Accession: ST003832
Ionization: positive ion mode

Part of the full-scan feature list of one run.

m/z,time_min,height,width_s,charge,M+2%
288.118,7.79,1.2e6,15,1,3
155.045,7.81,3.0e6,15,1,-
195.038,7.81,1.4e6,15,1,-
173.056,7.81,1.3e6,21,1,-
292.113,7.81,6.9e5,15,1,-
274.103,7.86,2.6e6,15,1,2
207.061,7.89,7.9e5,21,1,-
366.131,7.94,7.1e5,15,1,-
173.092,7.99,5.5e5,16,-,-
122.084,8.01,4.0e6,30,-,-
250.105,8.01,1.4e6,13,1,-
166.053,8.04,1.7e7,13,1,5
149.027,8.04,9.5e5,13,1,-
172.067,8.06,2.4e7,13,-,-
154.043,8.06,1.8e6,13,-,-
171.064,8.06,1.2e6,13,-,-
174.063,8.06,1.0e6,13,-,-
306.129,8.06,8.0e5,16,1,49
203.066,8.19,5.6e6,13,1,-
185.056,8.19,1.3e6,13,1,-
354.102,8.21,3.1e6,21,1,2
296.097,8.21,6.3e5,26,-,-
344.090,8.24,7.1e5,15,1,-
247.057,8.29,1.4e7,12,1,2
204.087,8.29,3.1e6,13,1,-
269.039,8.29,1.2e6,21,1,-
314.053,8.29,1.1e6,12,1,-
173.021,8.29,7.1e5,10,-,-
391.080,8.29,5.7e5,12,1,-
104.107,8.33,9.2e6,15,-,-
281.067,8.33,5.8e5,15,-,-
219.097,8.36,8.4e6,15,1,-
298.093,8.36,7.9e6,15,1,2
297.097,8.36,1.9e6,15,-,-
319.022,8.36,6.0e5,21,-,-
252.144,8.38,5.8e5,16,-,-
303.049,8.43,2.5e6,21,-,-
192.050,8.46,1.1e7,21,1,1
257.076,8.46,4.2e6,15,1,-
171.113,8.46,2.1e6,73,1,-
293.097,8.46,1.7e6,16,1,-
214.032,8.46,1.4e6,16,1,-
495.139,8.46,1.1e6,18,1,6
250.092,8.46,9.9e5,32,-,-
234.077,8.46,8.7e5,37,1,-
166.071,8.46,7.7e5,22,-,-
195.061,8.46,7.4e5,29,-,-
268.102,8.46,7.3e5,21,-,-
160.024,8.46,5.6e5,25,-,-
174.040,8.48,9.5e6,7,1,-
232.042,8.48,4.4e6,10,1,-
104.107,8.51,1.2e7,10,1,-
713.065,8.51,3.0e6,10,1,86
711.068,8.51,2.6e6,10,1,-
291.051,8.51,1.6e6,9,1,-
717.059,8.51,1.4e6,10,-,-
338.049,8.51,1.3e6,10,-,-
308.078,8.51,1.3e6,9,1,-
709.071,8.51,1.2e6,10,-,-
340.046,8.51,1.1e6,10,-,-
313.033,8.51,8.0e5,9,-,-
336.053,8.51,7.3e5,12,-,-
719.056,8.51,5.9e5,10,-,-
446.053,8.51,5.8e5,10,-,-
202.035,8.51,5.4e5,10,-,-
212.095,8.53,3.8e7,26,1,5
102.055,8.53,5.0e6,9,1,-
210.061,8.53,2.0e6,10,-,-
209.077,8.53,1.8e6,12,1,-
247.092,8.53,1.7e6,12,1,-
191.066,8.53,1.6e6,16,1,-
89.034,8.53,1.3e6,12,-,-
176.055,8.53,8.9e5,10,-,-
146.045,8.53,7.0e5,12,-,-
148.060,8.53,6.5e5,23,-,-
280.102,8.53,5.9e5,12,1,-
239.139,8.53,5.5e5,28,-,-
147.029,8.53,5.5e5,7,-,-
444.056,8.53,5.3e5,10,-,-
120.066,8.56,2.8e7,9,1,-
156.077,8.56,2.1e7,6,1,1
125.076,8.56,1.4e7,10,-,-
118.086,8.56,2.8e6,13,-,-
265.066,8.56,2.4e6,9,1,-
74.060,8.56,2.1e6,7,-,-
132.076,8.56,1.8e6,4,-,-
248.040,8.56,1.8e6,9,1,-
107.065,8.56,1.6e6,9,-,-
78.067,8.56,1.3e6,10,-,-
265.111,8.56,9.8e5,34,1,-
270.148,8.56,7.9e5,21,-,-
218.113,8.56,7.8e5,16,1,-
270.022,8.56,5.4e5,12,-,-
165.088,8.58,3.1e7,15,-,-
118.079,8.58,2.2e6,15,-,-
164.085,8.58,1.2e6,15,-,-
110.071,8.58,6.3e5,13,1,-
86.060,8.65,1.5e6,16,1,-
132.066,8.68,7.1e7,18,1,1
133.069,8.68,4.3e6,18,1,-
167.045,8.68,7.6e5,19,-,-
203.066,8.70,2.4e7,19,1,1
185.056,8.70,3.0e6,21,1,-
310.113,8.70,8.2e5,16,1,-
125.000,8.70,6.5e5,9,-,-
94.062,8.73,2.1e6,10,-,-
225.048,8.73,1.6e6,19,1,-
258.110,8.75,1.3e8,18,1,1
280.091,8.75,1.1e6,13,1,-
184.073,8.75,6.3e5,16,-,-
90.055,8.78,2.1e6,15,1,-
129.066,8.78,8.2e5,15,-,-
130.063,8.78,7.4e5,10,-,-
125.000,8.78,6.5e5,9,-,-
441.162,8.80,2.4e7,13,1,3
251.123,8.80,1.4e6,15,1,-
258.098,8.80,8.2e5,15,-,-
90.055,8.82,1.6e6,6,1,-
130.063,8.85,7.1e5,7,-,-
120.066,8.87,1.8e6,10,-,-
94.062,8.90,2.0e6,13,-,-
666.131,8.92,1.4e6,15,1,7
84.044,9.00,4.1e6,6,-,-
118.086,9.00,2.7e6,22,-,-
146.092,9.00,1.4e6,15,-,-
102.068,9.05,1.8e6,7,-,-
131.118,9.05,1.2e6,9,-,-
130.009,9.07,5.4e5,9,-,-
84.044,9.10,1.1e7,6,-,-
348.070,9.10,3.0e6,20,-,-
170.055,9.10,2.2e6,10,-,-
148.081,9.12,1.5e6,6,-,-
350.064,9.12,7.7e5,19,-,-
130.056,9.12,7.2e5,18,-,-
132.065,9.15,3.0e6,20,-,-
130.045,9.15,2.1e6,16,-,-
130.054,9.15,2.0e6,13,-,-
148.026,9.15,1.1e6,15,-,-
508.123,9.15,6.0e5,10,1,-
147.077,9.17,1.1e7,9,1,14
126.022,9.17,9.7e5,13,-,-
148.073,9.19,3.7e8,16,1,1
130.050,9.19,3.2e8,16,1,1
131.047,9.19,7.0e7,18,1,1
149.077,9.19,2.2e7,15,1,1
84.044,9.19,1.6e7,9,1,-
102.068,9.19,5.2e6,13,1,-
171.076,9.22,1.3e7,19,1,1
664.115,9.22,6.6e6,15,1,9
170.058,9.22,8.7e5,19,-,-
87.055,9.24,2.0e6,4,-,-
148.064,9.24,8.8e5,19,-,-
123.055,9.24,5.5e5,19,-,-
848.132,9.24,5.5e5,9,1,-
133.061,9.27,5.2e7,6,1,-
177.039,9.27,1.1e7,7,-,-
130.090,9.27,8.7e5,19,-,-
116.034,9.29,2.0e6,7,1,-
493.110,9.29,1.2e6,13,1,-
233.076,9.32,6.9e6,16,1,-
134.058,9.32,1.2e6,13,-,-
133.061,9.36,6.1e7,10,1,1
104.070,9.36,3.0e6,7,1,-
90.055,9.36,7.6e5,17,-,-
74.023,9.36,6.8e5,16,-,-
394.078,9.36,5.9e5,19,-,-
373.037,9.36,5.5e5,17,1,-
423.110,9.39,5.5e6,15,1,3
192.050,9.39,1.3e6,19,-,-
368.081,9.39,9.0e5,19,1,-
210.061,9.39,5.3e5,20,-,-
378.083,9.41,5.0e6,19,1,-
420.106,9.41,8.0e5,13,1,-
177.039,9.44,1.6e7,13,1,1
361.056,9.44,1.1e7,19,1,-
383.038,9.44,7.8e6,16,1,3
141.018,9.44,3.2e6,16,1,-
199.021,9.44,3.0e6,15,1,-
360.060,9.44,2.7e6,19,-,-
118.086,9.44,2.5e6,41,-,-
194.066,9.44,2.2e6,19,1,-
129.018,9.44,1.9e6,15,1,-
191.066,9.44,1.5e6,15,1,-
95.013,9.44,1.2e6,16,-,-
377.087,9.44,1.2e6,20,-,-
174.040,9.44,1.0e6,19,-,-
255.016,9.44,9.9e5,17,-,-
251.069,9.44,9.7e5,15,-,-
237.006,9.44,8.4e5,20,-,-
293.097,9.44,7.1e5,20,-,-
430.064,9.44,5.8e5,19,-,-
435.019,9.44,5.5e5,19,1,-
76.039,9.46,3.7e6,6,-,-
382.042,9.46,1.8e6,17,-,-
276.998,9.46,9.7e5,16,-,-
399.012,9.46,7.9e5,17,-,-
743.088,9.46,7.4e5,16,1,-
380.098,9.46,6.1e5,9,-,-
166.071,9.46,6.1e5,19,-,-
263.087,9.46,5.5e5,10,-,-
110.057,9.49,2.7e6,4,-,-
224.076,9.49,1.7e6,12,1,-
190.071,9.49,5.8e5,10,-,-
88.039,9.51,1.2e6,9,-,-
79.043,9.51,6.1e5,7,-,-
436.088,9.51,5.9e5,9,-,-
308.090,9.53,1.9e8,10,1,4
106.050,9.53,1.8e7,7,1,-
110.057,9.53,5.1e6,6,-,-
179.048,9.53,2.4e6,9,1,-
216.063,9.53,2.3e6,13,1,-
162.076,9.53,2.0e6,13,1,-
311.095,9.53,1.6e6,9,1,7
76.021,9.53,1.3e6,10,-,-
233.059,9.53,1.2e6,10,1,-
180.086,9.53,7.6e5,15,-,-
162.022,9.53,6.3e5,10,-,-
466.099,9.53,6.3e5,6,-,-
76.020,9.53,5.4e5,10,-,-
84.044,9.58,1.2e7,6,1,-
508.109,9.58,1.0e6,9,1,-
102.055,9.61,9.5e6,6,1,-
399.143,9.61,5.2e6,16,1,29
330.072,9.61,4.0e6,9,1,-
615.173,9.61,1.1e6,7,-,-
346.046,9.61,6.0e5,10,-,-
131.053,9.63,6.3e6,10,-,-
154.074,9.63,5.0e6,18,-,-
252.107,9.63,1.9e6,12,1,-
184.063,9.63,1.3e6,21,-,-
136.064,9.63,1.2e6,15,-,-
148.060,9.66,2.3e8,18,1,1
149.064,9.66,1.3e7,18,1,-
84.044,9.66,1.3e7,7,1,-
186.077,9.66,2.2e6,6,-,-
131.053,9.68,6.0e6,10,-,-
491.156,9.68,2.4e6,12,1,-
131.034,9.68,1.2e6,18,-,-
513.139,9.68,1.2e6,12,1,-
184.138,9.70,1.1e6,7,-,-
185.070,9.73,1.3e6,9,-,-
148.055,9.73,1.3e6,19,-,-
148.109,9.73,5.3e5,18,-,-
184.073,9.75,4.1e8,18,1,1
367.138,9.75,3.4e7,12,1,2
125.000,9.75,1.9e6,18,-,-
98.984,9.75,7.9e5,21,-,-
222.029,9.75,5.7e5,18,-,-
389.120,9.78,1.1e6,13,1,-
206.055,9.80,3.2e6,18,1,-
395.160,9.80,6.4e5,18,1,-
161.128,9.83,1.1e6,16,-,-
427.105,9.83,5.6e5,13,-,-
262.050,9.90,5.0e6,43,-,-
118.086,9.90,2.1e6,7,-,-
263.087,9.95,1.7e6,16,1,-
134.045,9.95,1.6e6,12,1,-
186.077,9.95,1.5e6,13,-,-
139.055,9.95,1.1e6,12,-,-
378.068,9.95,9.3e5,12,-,-
98.984,10.00,1.5e6,7,-,-
173.021,10.02,7.4e6,13,1,2
195.003,10.02,1.6e6,13,1,-
345.034,10.02,1.1e6,10,1,-
356.086,10.02,8.2e5,13,1,-
320.073,10.02,6.7e5,13,1,-
104.107,10.07,1.1e6,31,1,-
166.071,10.12,1.6e7,19,1,1
428.036,10.12,4.8e6,18,1,26
98.984,10.12,1.0e6,9,-,-
250.092,10.15,1.8e6,13,1,-
245.113,10.22,7.4e5,15,1,-
265.103,10.22,6.1e5,79,1,-
131.047,10.25,6.1e5,29,-,-
84.044,10.27,9.5e5,21,-,-
608.088,10.27,8.3e5,13,-,-
191.066,10.30,9.8e5,18,1,-
609.086,10.30,8.8e5,15,1,9
293.097,10.35,1.1e7,15,1,2
136.062,10.35,5.7e5,50,-,-
230.066,10.37,5.5e5,20,1,-
249.045,10.42,3.4e6,15,-,-
118.086,10.45,2.6e6,48,-,-
231.097,10.45,1.0e6,15,1,-
263.123,10.67,1.4e7,12,1,1
165.088,10.67,1.6e6,35,-,-
335.073,10.72,8.1e5,14,1,-
244.079,10.75,1.4e6,11,1,-
156.077,10.75,1.0e6,35,1,-
223.075,10.75,5.9e5,12,-,-
203.053,10.77,3.0e6,11,1,-
273.037,11.00,5.8e5,21,1,-
136.062,11.03,1.9e6,7,-,-
529.970,11.05,1.5e6,15,1,37
570.998,11.05,1.2e6,18,1,42
508.003,11.08,1.3e7,18,1,29
212.095,11.08,8.7e6,70,-,-
737.993,11.10,1.1e6,16,1,43
136.062,11.12,2.9e6,30,1,30
210.061,11.12,6.0e5,13,1,-
226.056,11.17,7.0e6,13,1,2
231.011,11.17,2.7e6,15,1,2
442.063,11.20,9.1e5,16,1,-
213.098,11.22,6.5e5,72,1,-
291.129,11.22,6.0e5,15,1,-
405.009,11.22,5.9e5,15,-,-
303.047,11.27,5.5e5,18,1,-
159.040,11.35,3.2e6,18,1,7
88.039,11.35,1.9e6,10,-,-
118.086,11.35,1.7e6,24,-,-
134.045,11.37,3.3e7,18,1,1
178.048,11.37,2.6e7,16,1,1
177.051,11.37,2.4e7,16,1,6
160.037,11.37,3.5e6,18,1,-
354.090,11.37,1.5e6,16,-,-
116.034,11.37,1.1e6,16,1,-
353.093,11.37,7.4e5,16,-,-
355.086,11.37,7.3e5,16,1,-
74.023,11.37,6.4e5,15,-,-
427.094,11.42,6.3e5,15,1,8
88.039,11.44,1.4e6,9,1,-
200.029,11.47,5.2e6,22,1,1
199.032,11.47,4.8e6,22,1,5
242.642,11.49,7.0e5,16,2,-
709.933,11.52,1.4e6,25,1,-
710.076,11.52,1.1e6,33,-,-
710.219,11.52,9.4e5,24,-,-
709.790,11.52,8.4e5,28,-,-
828.088,11.52,7.5e5,25,1,-
305.097,11.54,3.7e6,13,1,2
327.079,11.54,1.7e6,15,1,-
277.102,11.54,1.5e6,13,1,-
710.362,11.62,5.7e5,35,-,-
226.056,11.64,1.3e6,18,-,-
231.011,11.72,2.1e6,17,1,2
340.080,11.77,1.7e6,12,1,4
293.102,11.77,9.2e5,17,1,-
118.086,11.82,1.9e6,401,-,-
613.158,11.95,9.9e6,15,1,10
619.165,11.95,1.8e6,14,1,8
635.140,11.95,1.0e6,15,1,10
484.975,12.18,6.6e5,17,-,-
485.972,12.18,5.5e5,17,1,-
341.068,12.20,6.8e5,14,1,5
502.999,12.20,5.8e5,19,1,4
502.002,12.23,6.9e5,19,-,-
133.097,12.54,5.6e5,19,1,4
306.093,12.67,1.1e7,14,1,-
328.075,12.67,5.9e6,15,1,1
633.160,12.67,3.2e6,12,1,7
263.087,12.67,2.1e6,14,1,2
344.048,12.67,1.1e6,15,1,8
148.060,12.67,6.0e5,17,1,-
611.178,12.67,6.0e5,11,1,14
136.062,12.77,7.0e5,39,-,-
161.129,12.85,1.0e6,20,1,-
306.075,12.95,1.0e6,17,1,5
523.998,13.16,1.0e6,22,1,5
137.104,13.42,6.5e5,6,-,-
130.086,13.57,9.2e5,20,1,-
155.127,13.60,4.9e6,20,-,-
137.104,13.60,2.0e6,20,-,-
147.113,13.60,8.4e5,19,1,-
144.982,13.88,5.5e5,263,-,-
344.058,13.91,1.0e6,14,1,3
322.076,13.93,1.9e6,14,1,2
175.119,14.09,4.5e7,28,1,-
184.124,14.11,9.4e5,28,-,-
176.116,14.11,7.1e5,28,-,-
197.101,14.14,6.4e5,23,1,-
185.127,14.16,2.2e7,29,-,-
144.982,14.29,6.7e5,8,-,-
218.186,14.32,6.4e5,79,1,-
144.982,16.41,1.3e6,129,-,-
144.982,16.57,1.3e6,34,-,-
165.087,17.53,2.9e6,39,1,-
135.077,17.61,5.3e5,16,-,-
89.107,18.07,5.6e5,197,-,-
130.958,18.28,9.3e5,6,-,-
118.086,18.32,1.3e6,39,-,-
128.946,18.40,6.7e5,20,-,-
128.948,18.42,1.9e6,12,-,-
128.957,18.42,1.6e6,13,-,-
447.849,18.42,8.1e5,28,-,-
274.894,18.42,5.9e5,31,-,-
234.927,18.42,5.4e5,32,-,-
727.819,18.45,9.4e5,19,-,-
128.913,18.45,6.9e5,9,-,-
234.930,18.45,6.5e5,32,-,-
875.774,18.45,5.7e5,16,-,-
937.776,18.45,5.4e5,17,-,-
128.949,18.47,2.1e6,26,-,-
128.992,18.47,9.5e5,7,-,-
541.819,18.47,5.2e5,22,-,-
420.866,18.49,2.2e6,28,-,-
720.774,18.49,1.7e6,26,1,-
804.758,18.49,1.4e6,23,-,-
811.802,18.49,8.2e5,17,-,-
634.819,18.49,6.3e5,17,-,-
612.837,18.49,6.2e5,20,-,-
